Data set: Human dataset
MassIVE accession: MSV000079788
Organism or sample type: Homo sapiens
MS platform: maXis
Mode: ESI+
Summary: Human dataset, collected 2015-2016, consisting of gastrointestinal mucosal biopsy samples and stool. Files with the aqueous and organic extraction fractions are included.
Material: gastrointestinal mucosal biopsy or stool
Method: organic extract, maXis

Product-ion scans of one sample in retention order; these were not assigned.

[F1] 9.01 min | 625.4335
strong [> 10 %]: 540.0044, 622.0279, 623.0306 | weak [≤ 10 %]: 331.9527, 393.9677, 413.9763, 415.9704, 455.9855, 475.9898, 477.9871, 541.0045, 558.0134

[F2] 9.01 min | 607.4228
strong [> 10 %]: 129.9704, 141.9715, 142.0070, 170.0022, 184.0174, 198.0333, 202.0257, 310.1584, 311.1646, 329.1758, 347.1869, 351.2256, 352.2323, 607.4160

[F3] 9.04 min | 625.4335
strong [> 10 %]: 540.0043, 622.0272, 623.0292 | weak [≤ 10 %]: 331.9517, 393.9690, 413.9772, 415.9709, 455.9853, 475.9907, 477.9881, 541.0071, 558.0146

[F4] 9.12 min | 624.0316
strong [> 10 %]: 540.0043, 622.0280 | weak [≤ 10 %]: 393.9696, 413.9760, 455.9867, 475.9920, 477.9879, 558.0159, 624.0331

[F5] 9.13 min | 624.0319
strong [> 10 %]: 540.0046, 622.0282 | weak [≤ 10 %]: 331.9539, 393.9688, 413.9760, 455.9854, 475.9929, 477.9886, 541.0067, 558.0146, 624.0316

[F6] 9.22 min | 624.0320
strong [> 10 %]: 540.0054, 622.0288 | weak [≤ 10 %]: 331.9539, 393.9678, 413.9752, 415.9697, 455.9858, 475.9924, 477.9883, 558.0151, 624.0331

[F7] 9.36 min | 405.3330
strong [> 10 %]: 321.2121, 339.2218, 405.3318 | weak [≤ 10 %]: 134.0639, 137.1671, 137.9854, 141.9526, 189.1238, 191.9701, 215.0389, 281.0950, 349.2725, 353.1690, 403.3180

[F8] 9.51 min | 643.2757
strong [> 10 %]: 643.2740 | weak [≤ 10 %]: 125.9940, 151.1304, 212.0665, 212.1707, 219.9540, 269.0792, 283.2824, 284.8080, 321.0861, 407.1084, 446.6802, 549.0223, 617.9752

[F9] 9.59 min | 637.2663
strong [> 10 %]: 337.0026, 393.0607, 525.1475, 526.1529, 581.2081, 582.2090, 583.2208, 637.2650 | weak [≤ 10 %]: 147.1069, 239.0312, 295.0907, 338.0057, 394.0666, 469.0902

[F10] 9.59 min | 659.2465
strong [> 10 %]: 659.2464 | weak [≤ 10 %]: 128.9541, 155.9797, 188.0030, 212.0475, 327.8633, 382.8228, 391.1419, 424.2497, 545.5576, 562.9933, 583.2178, 621.2377, 638.2628

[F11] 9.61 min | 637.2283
strong [> 10 %]: 336.9827, 393.0385, 525.1164, 526.1188, 581.1725, 582.1752, 637.2281 | weak [≤ 10 %]: 147.0989, 239.0176, 295.0732, 337.9853, 394.0415, 469.0604, 583.1777

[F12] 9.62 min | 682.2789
strong [> 10 %]: 147.0965, 336.9824, 337.9880, 393.0382, 394.0414, 525.1156, 526.1187, 581.1714, 582.1747, 583.1781, 637.2251, 638.2300, 639.2353 | weak [≤ 10 %]: 527.1226

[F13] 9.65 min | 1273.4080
strong [> 10 %]: 581.1539, 637.2084, 638.2109 | weak [≤ 10 %]: 525.0994, 582.1560, 639.2136

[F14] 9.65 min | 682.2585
strong [> 10 %]: 336.9734, 337.9733, 393.0258, 394.0291, 525.0989, 526.1035, 527.1038, 581.1528, 582.1556, 583.1583, 637.2087, 638.2099, 639.2133 | weak [≤ 10 %]: 147.0932

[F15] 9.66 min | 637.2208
strong [> 10 %]: 147.0964, 336.9781, 393.0325, 525.1077, 581.1637, 582.1655, 637.2177 | weak [≤ 10 %]: 239.0134, 295.0682, 337.9800, 394.0347, 469.0530, 526.1103, 583.1674

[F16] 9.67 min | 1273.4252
strong [> 10 %]: 581.1617, 582.1649, 637.2166, 638.2198 | weak [≤ 10 %]: 525.1059, 583.1665, 639.2222

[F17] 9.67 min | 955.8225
strong [> 10 %]: 525.1039, 581.1616, 582.1642, 637.2159, 638.2182 | weak [≤ 10 %]: 336.9763, 393.0315, 394.0370, 526.1118, 583.1653, 639.2209, 640.2209

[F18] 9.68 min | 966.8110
strong [> 10 %]: 581.1625, 582.1628, 637.2149, 638.2176, 639.2209, 659.1938, 660.1961 | weak [≤ 10 %]: 295.0648, 393.0304, 525.1083, 583.1610, 637.3100, 661.1973, 677.2028

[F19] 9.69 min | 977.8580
strong [> 10 %]: 581.1986, 637.2488, 638.2471, 659.2300, 660.2350 | weak [≤ 10 %]: 544.5244, 583.2027, 588.7070, 627.1094, 661.2389, 677.2411, 678.1985, 678.2372, 841.5531

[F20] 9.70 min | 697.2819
strong [> 10 %]: 581.1935, 637.2499, 659.2310, 660.2360 | weak [≤ 10 %]: 147.1046, 525.1413, 583.2074, 638.2597

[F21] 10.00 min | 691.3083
strong [> 10 %]: 190.9059, 691.3124 | weak [≤ 10 %]: 136.0728, 139.1062, 173.9717, 245.1550, 248.1300, 266.9377, 284.0490, 349.6963, 408.8403, 429.0391, 523.5035, 669.0238

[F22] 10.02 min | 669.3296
strong [> 10 %]: 111.1199, 206.0847, 346.1961, 369.1837, 370.1841, 430.2104, 540.0076, 557.2115, 613.2643, 614.2820, 622.0247, 623.0339, 667.3926, 669.3306

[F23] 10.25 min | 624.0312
strong [> 10 %]: 540.0046, 622.0286 | weak [≤ 10 %]: 393.9704, 415.9716, 455.9866, 475.9920, 477.9891, 558.0150

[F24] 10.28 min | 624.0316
strong [> 10 %]: 540.0051, 622.0287 | weak [≤ 10 %]: 331.9535, 393.9695, 413.9762, 415.9709, 455.9849, 475.9919, 477.9884, 558.0146, 624.0332

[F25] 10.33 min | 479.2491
strong [> 10 %]: 123.1153, 253.0454, 355.1805, 375.2036, 390.2998, 479.2494 | weak [≤ 10 %]: 121.0932, 164.9284, 169.0148, 191.0170, 333.1285, 338.1831, 357.1993, 372.1420

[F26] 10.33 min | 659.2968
strong [> 10 %]: 659.2977 | weak [≤ 10 %]: 130.9921, 137.0529, 168.0600, 193.1484, 194.0317, 233.0528, 240.1520, 264.8734, 275.8016, 342.9517, 515.3037, 549.8637, 639.3272

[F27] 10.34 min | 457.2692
strong [> 10 %]: 133.9248, 163.0702, 211.9831, 212.0497, 223.9937, 289.0866, 342.6536, 345.1479, 346.1539, 358.8122, 375.1158, 401.2099, 402.2150, 438.0877

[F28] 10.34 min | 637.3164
strong [> 10 %]: 147.1082, 165.0253, 241.0539, 297.1141, 298.1113, 337.0094, 353.1740, 354.1775, 431.2293, 469.1309, 525.1987, 581.2526, 582.2566, 637.3176

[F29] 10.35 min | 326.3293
strong [> 10 %]: 256.2547, 257.2565, 285.2685, 326.3287 | weak [≤ 10 %]: 65.9552, 95.0827, 117.9523, 135.1167, 191.1656, 201.1789, 233.8882, 241.8832, 299.2347, 324.3208

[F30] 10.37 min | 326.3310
strong [> 10 %]: 113.9612, 116.9642, 149.0182, 162.8985, 165.9776, 207.8772, 215.8819, 222.1454, 224.1437, 256.2557, 256.8872, 257.2626, 285.2694, 326.3317

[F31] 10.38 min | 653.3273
strong [> 10 %]: 337.1929, 353.1816, 353.2289, 367.1996, 551.6218, 581.2540, 597.2656, 651.4370, 653.3273 | weak [≤ 10 %]: 193.1901, 285.1088, 313.1576, 368.2654, 637.2839

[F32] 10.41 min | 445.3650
strong [> 10 %]: 141.9631, 154.9651, 163.0835, 184.8952, 201.1212, 209.9636, 360.7364, 394.3650, 397.3192, 445.3618 | weak [≤ 10 %]: 156.0608, 160.9859, 186.0647, 227.0883

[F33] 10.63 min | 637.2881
strong [> 10 %]: 449.1371, 581.2257, 637.2866 | weak [≤ 10 %]: 147.1140, 215.1366, 227.0397, 230.0489, 271.1958, 313.1078, 351.1577, 369.1737, 393.0761, 450.1360, 582.2352

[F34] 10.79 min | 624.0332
strong [> 10 %]: 540.0051, 622.0285 | weak [≤ 10 %]: 331.9510, 393.9692, 413.9769, 415.9706, 455.9843, 475.9921, 477.9885, 558.0143, 624.0323

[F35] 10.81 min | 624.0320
strong [> 10 %]: 540.0048, 622.0287 | weak [≤ 10 %]: 393.9694, 413.9761, 415.9718, 455.9873, 475.9925, 477.9889, 541.0069, 558.0151, 624.0318

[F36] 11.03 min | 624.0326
strong [> 10 %]: 540.0044, 622.0283 | weak [≤ 10 %]: 393.9698, 413.9767, 415.9706, 455.9862, 475.9922, 477.9871, 558.0156, 624.0308

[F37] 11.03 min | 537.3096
strong [> 10 %]: 537.3080 | weak [≤ 10 %]: 153.0190, 184.0706, 198.9985, 210.0961, 229.1057, 251.8889, 255.9305, 259.0851, 307.1017, 326.9436, 332.0056, 453.3872, 535.3177

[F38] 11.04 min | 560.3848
strong [> 10 %]: 271.1109, 291.0773, 347.1405, 348.1402, 403.2015, 404.2042, 405.2076, 459.2650, 460.2652, 515.3254, 516.3226 | weak [≤ 10 %]: 349.1492, 367.8270, 507.3168

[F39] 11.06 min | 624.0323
strong [> 10 %]: 540.0046, 622.0286 | weak [≤ 10 %]: 393.9691, 413.9759, 415.9717, 455.9874, 475.9912, 477.9882, 558.0148, 624.0305

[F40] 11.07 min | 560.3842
strong [> 10 %]: 291.0780, 292.0836, 347.1390, 348.1404, 403.2019, 404.2045, 459.2639, 459.3169, 460.2668, 515.3257 | weak [≤ 10 %]: 184.8872, 194.1189, 515.1281, 517.3301

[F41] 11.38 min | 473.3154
strong [> 10 %]: 133.9939, 172.1099, 172.1386, 182.7796, 221.0985, 223.9093, 249.0642, 285.8003, 305.1315, 306.1303, 361.1927, 362.1957, 417.2540, 418.2484

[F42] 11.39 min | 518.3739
strong [> 10 %]: 109.0635, 142.0071, 162.9795, 254.0450, 284.1125, 305.1332, 306.1298, 361.1901, 362.1978, 362.2343, 417.2544, 417.3403, 418.2600, 515.3592

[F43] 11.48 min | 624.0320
strong [> 10 %]: 540.0047, 622.0294 | weak [≤ 10 %]: 331.9539, 393.9694, 413.9763, 415.9711, 455.9862, 475.9934, 477.9887, 558.0155, 624.0322

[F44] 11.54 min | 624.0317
strong [> 10 %]: 540.0055, 622.0287 | weak [≤ 10 %]: 331.9535, 393.9697, 413.9766, 415.9714, 455.9852, 475.9928, 477.9879, 541.0055, 558.0145, 624.0330

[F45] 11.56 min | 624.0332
strong [> 10 %]: 540.0045, 622.0289 | weak [≤ 10 %]: 331.9531, 351.9608, 393.9707, 413.9762, 455.9852, 475.9930, 477.9883, 541.0078, 558.0153, 624.0315

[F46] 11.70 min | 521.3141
strong [> 10 %]: 83.9228, 104.1070, 135.1169, 184.0744, 184.8926, 287.9551, 289.9385, 294.2086, 369.6707, 396.7213, 422.8568, 447.2874, 481.2761, 521.3135

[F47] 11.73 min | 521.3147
strong [> 10 %]: 184.0729, 521.3149 | weak [≤ 10 %]: 155.0172, 184.8845, 192.0254, 195.1422, 203.8848, 253.0387, 254.9108, 353.0423, 432.0872, 481.2792, 482.8343, 504.3472

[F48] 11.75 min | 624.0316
strong [> 10 %]: 540.0054, 622.0287 | weak [≤ 10 %]: 393.9690, 413.9771, 415.9716, 455.9880, 475.9933, 477.9877, 541.0059, 558.0151, 624.0331

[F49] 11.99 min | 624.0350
strong [> 10 %]: 540.0068, 622.0310 | weak [≤ 10 %]: 393.9725, 413.9773, 415.9736, 455.9887, 475.9936, 477.9912, 541.0078, 558.0171, 624.0338

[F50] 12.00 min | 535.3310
strong [> 10 %]: 535.3304 | weak [≤ 10 %]: 159.1233, 168.1518, 185.1287, 202.8652, 237.1401, 239.0940, 253.1600, 313.1520, 326.8410, 352.9842, 396.2284, 425.4173, 448.9432

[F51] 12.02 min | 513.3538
strong [> 10 %]: 267.1364, 273.1083, 289.1003, 345.1655, 346.2047, 348.9210, 361.9468, 387.2228, 401.2306, 402.2347, 452.4245, 457.2881, 458.2939, 513.3566

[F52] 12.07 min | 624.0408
strong [> 10 %]: 540.0122, 622.0366 | weak [≤ 10 %]: 289.9467, 331.9569, 351.9623, 393.9756, 413.9816, 415.9776, 455.9933, 475.9992, 477.9952, 541.0158, 558.0234, 624.0417

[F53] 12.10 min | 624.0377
strong [> 10 %]: 540.0103, 622.0346 | weak [≤ 10 %]: 331.9556, 393.9747, 413.9818, 455.9890, 475.9977, 477.9928, 558.0198, 624.0392

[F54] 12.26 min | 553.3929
strong [> 10 %]: 263.2012, 313.1834, 314.1869, 553.3946 | weak [≤ 10 %]: 125.0341, 133.9679, 137.1315, 149.9868, 221.8436, 282.2914, 300.2895, 315.1775, 377.3774, 550.6308

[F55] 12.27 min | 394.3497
strong [> 10 %]: 134.0974, 394.3501 | weak [≤ 10 %]: 106.0672, 135.1006, 174.9890, 187.0361, 195.0361, 199.0048, 210.0783, 231.0754, 282.2312, 322.2540, 323.2630, 324.2626

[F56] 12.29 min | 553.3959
strong [> 10 %]: 313.1841, 314.1879, 553.3947 | weak [≤ 10 %]: 201.0565, 263.2020, 265.2523, 312.1780, 315.1832, 550.6372

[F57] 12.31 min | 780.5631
strong [> 10 %]: 146.9837, 184.0762, 575.5095, 597.4968, 598.5061, 599.5010, 721.4908, 722.4904, 780.5626 | weak [≤ 10 %]: 125.0010, 185.0806, 576.5219, 577.5226, 723.4973

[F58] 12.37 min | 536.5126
strong [> 10 %]: 250.2578, 262.2571, 263.2600, 264.2746, 280.2695 | weak [≤ 10 %]: 184.8952, 213.9760, 251.2539, 252.2708, 253.3029, 256.2639, 265.2758, 500.4944, 518.5032

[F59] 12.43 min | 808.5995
strong [> 10 %]: 146.9861, 184.0764, 185.0810, 623.5048 | weak [≤ 10 %]: 109.1030, 125.0050, 127.0639, 284.8228, 393.2878, 522.3953, 601.5259, 624.5204, 806.5786, 808.6019

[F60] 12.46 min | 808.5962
strong [> 10 %]: 146.9852, 184.0757, 185.0786, 624.5038, 747.5037, 806.5816 | weak [≤ 10 %]: 105.1121, 125.0048, 182.8949, 208.0045, 320.9145, 601.5154, 623.5075, 762.5382

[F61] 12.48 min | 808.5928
strong [> 10 %]: 146.9839, 184.0762, 601.5248, 623.5091, 747.4970, 806.5751, 808.6049 | weak [≤ 10 %]: 123.1153, 125.0083, 185.8486, 190.0589, 415.6522, 624.5113, 748.5094

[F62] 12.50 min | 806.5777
strong [> 10 %]: 124.9994, 146.9844, 184.0764, 185.0804, 263.2425, 344.7725, 601.5421, 623.5112, 625.5225, 747.5022, 748.5026, 750.0457, 806.5684 | weak [≤ 10 %]: 147.9958

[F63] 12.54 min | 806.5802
strong [> 10 %]: 99.0100, 133.1030, 146.9842, 164.9936, 184.0764, 506.3824, 600.5142, 601.5279, 602.5533, 623.5121, 624.5040, 747.4996, 748.5356, 806.5790

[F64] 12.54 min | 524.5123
strong [> 10 %]: 238.2570, 250.2565, 251.2601, 268.2683 | weak [≤ 10 %]: 68.0300, 184.0757, 184.8916, 239.2604, 252.2666, 264.2723, 265.2783, 269.2719, 282.2817, 476.4946

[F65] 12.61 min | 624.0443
strong [> 10 %]: 540.0157, 622.0406 | weak [≤ 10 %]: 331.9596, 351.9670, 393.9776, 413.9827, 415.9811, 455.9944, 476.0026, 477.9970, 541.0187, 558.0252, 624.0441

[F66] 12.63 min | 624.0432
strong [> 10 %]: 540.0150, 622.0403 | weak [≤ 10 %]: 331.9589, 393.9764, 413.9842, 455.9948, 476.0026, 477.9969, 558.0247, 624.0441

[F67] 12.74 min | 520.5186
strong [> 10 %]: 252.2725, 264.2737, 265.2761, 282.2843 | weak [≤ 10 %]: 71.9292, 151.1567, 184.0745, 253.2833, 256.2709, 258.3073, 266.2859, 351.2667, 502.5103, 518.3832

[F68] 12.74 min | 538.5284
strong [> 10 %]: 252.2733, 264.2740, 265.2770, 282.2841 | weak [≤ 10 %]: 253.2767, 283.2893, 520.5175

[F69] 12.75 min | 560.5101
strong [> 10 %]: 105.0003, 560.5128 | weak [≤ 10 %]: 124.0902, 149.1350, 184.8938, 255.0590, 275.1211, 317.1977, 322.1413, 385.1748, 391.3554, 551.1867, 557.5095, 558.2983

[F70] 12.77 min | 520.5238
strong [> 10 %]: 252.2751, 264.2756, 265.2791, 282.2874 | weak [≤ 10 %]: 95.0864, 256.2758, 266.2825, 283.2899

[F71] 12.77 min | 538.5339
strong [> 10 %]: 252.2758, 264.2768, 265.2795, 282.2871 | weak [≤ 10 %]: 253.2786, 283.2897, 520.5232

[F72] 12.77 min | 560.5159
strong [> 10 %]: 560.5165 | weak [≤ 10 %]: 124.0913, 125.0986, 227.2059, 231.0724, 310.8460, 310.9301, 351.2249, 395.2421, 439.1862, 501.3813, 507.5424, 530.9861, 558.8621

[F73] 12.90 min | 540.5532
strong [> 10 %]: 123.1199, 256.2715, 257.2757, 261.9149, 264.2767, 265.2816, 266.2917, 267.2974, 284.3038, 285.3112, 302.3131, 504.5430, 522.5424, 523.5491

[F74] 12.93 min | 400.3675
strong [> 10 %]: 131.9600, 133.9748, 153.1291, 171.0110, 172.1566, 179.1163, 193.0900, 221.0576, 228.9137, 258.2230, 315.1748, 331.9681, 348.9893, 400.3683

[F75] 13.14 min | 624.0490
strong [> 10 %]: 540.0189, 622.0459 | weak [≤ 10 %]: 331.9630, 393.9813, 413.9904, 415.9827, 455.9999, 476.0061, 478.0014, 558.0305, 624.0505

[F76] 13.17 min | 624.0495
strong [> 10 %]: 540.0200, 622.0458 | weak [≤ 10 %]: 331.9614, 393.9807, 413.9882, 415.9854, 455.9982, 476.0059, 478.0017, 541.0239, 558.0305, 624.0518

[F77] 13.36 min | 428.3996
strong [> 10 %]: 158.9681, 294.9464, 428.3999 | weak [≤ 10 %]: 167.0370, 195.0735, 201.8613, 297.0891, 328.2421, 331.1331, 337.1503, 408.7248, 411.2041, 413.3799, 426.8570

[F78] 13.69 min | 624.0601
strong [> 10 %]: 540.0298, 622.0556 | weak [≤ 10 %]: 289.9567, 331.9691, 393.9878, 413.9974, 415.9918, 416.9894, 456.0050, 476.0129, 478.0082, 541.0292, 558.0367, 624.0582

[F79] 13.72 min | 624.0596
strong [> 10 %]: 540.0272, 622.0538 | weak [≤ 10 %]: 289.9536, 373.9779, 393.9876, 413.9960, 456.0060, 458.0037, 476.0146, 478.0085, 541.0347, 558.0371, 622.1455, 624.0587

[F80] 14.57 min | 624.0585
strong [> 10 %]: 540.0318, 558.0417, 622.0562 | weak [≤ 10 %]: 148.9902, 329.9729, 331.9709, 349.9771, 413.9925, 415.9873, 456.0072, 457.9897, 478.0178, 542.0473, 558.1348

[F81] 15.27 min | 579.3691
strong [> 10 %]: 74.9023, 90.9809, 158.9780, 215.0510, 227.1266, 307.1757, 327.2341, 352.2377, 376.9469, 414.2751, 447.1945, 452.5109, 577.4178, 579.3669

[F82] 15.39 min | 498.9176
strong [> 10 %]: 158.9692, 213.1253, 225.0163, 226.9628, 294.9478, 295.1028, 365.1649, 496.4869 | weak [≤ 10 %]: 150.1027, 159.0154, 240.0090, 279.0992, 423.3094, 456.2561

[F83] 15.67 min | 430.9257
strong [> 10 %]: 89.0586, 90.9899, 93.0607, 158.9683, 162.0495, 226.9571, 237.0453, 295.1129, 295.1936, 363.1604, 385.2098, 428.3156 | weak [≤ 10 %]: 157.0007, 392.3981

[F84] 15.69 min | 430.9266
strong [> 10 %]: 158.9669, 161.0210, 226.9581, 250.1583, 261.0807, 291.9785, 294.9453, 428.3662 | weak [≤ 10 %]: 126.0142, 197.0773, 294.2109, 297.1155, 428.3198, 429.3191

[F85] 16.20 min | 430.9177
strong [> 10 %]: 158.9642, 200.9574, 226.9545, 294.9384, 314.1859 | weak [≤ 10 %]: 90.9787, 158.9923, 184.8895, 191.9919, 201.0335, 235.1991, 275.1384, 285.9115, 393.1551

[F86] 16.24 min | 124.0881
strong [> 10 %]: 107.0587, 124.0876 | weak [≤ 10 %]: 56.0188, 91.9346, 95.0617, 105.9564, 106.0659, 107.8803, 109.0769, 110.0852, 120.0805, 121.0780, 122.1280

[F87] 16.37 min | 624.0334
strong [> 10 %]: 540.0052, 622.0291 | weak [≤ 10 %]: 331.9541, 393.9695, 413.9773, 415.9727, 455.9860, 475.9912, 477.9880, 541.0070, 558.0178, 624.0333

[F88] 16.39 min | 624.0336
strong [> 10 %]: 540.0056, 622.0297 | weak [≤ 10 %]: 289.9443, 331.9512, 393.9706, 413.9768, 415.9711, 455.9883, 475.9922, 477.9897, 541.0088, 558.0162, 624.0355

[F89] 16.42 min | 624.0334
strong [> 10 %]: 540.0056, 622.0293 | weak [≤ 10 %]: 393.9701, 413.9776, 415.9718, 455.9872, 475.9914, 477.9892, 558.0165, 624.0331

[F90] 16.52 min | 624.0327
strong [> 10 %]: 540.0046, 622.0282 | weak [≤ 10 %]: 393.9699, 413.9749, 455.9853, 475.9920, 477.9884, 558.0141, 624.0320

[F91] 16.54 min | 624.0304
strong [> 10 %]: 540.0042, 622.0290 | weak [≤ 10 %]: 393.9703, 455.9857, 475.9919, 477.9876, 558.0142, 624.0323

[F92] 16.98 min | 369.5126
strong [> 10 %]: 217.8588, 229.9188, 247.9321, 254.9262, 271.9302, 295.8810, 296.9367, 297.9849, 307.9917, 309.9921, 313.9418, 331.9502, 352.3957, 355.9496
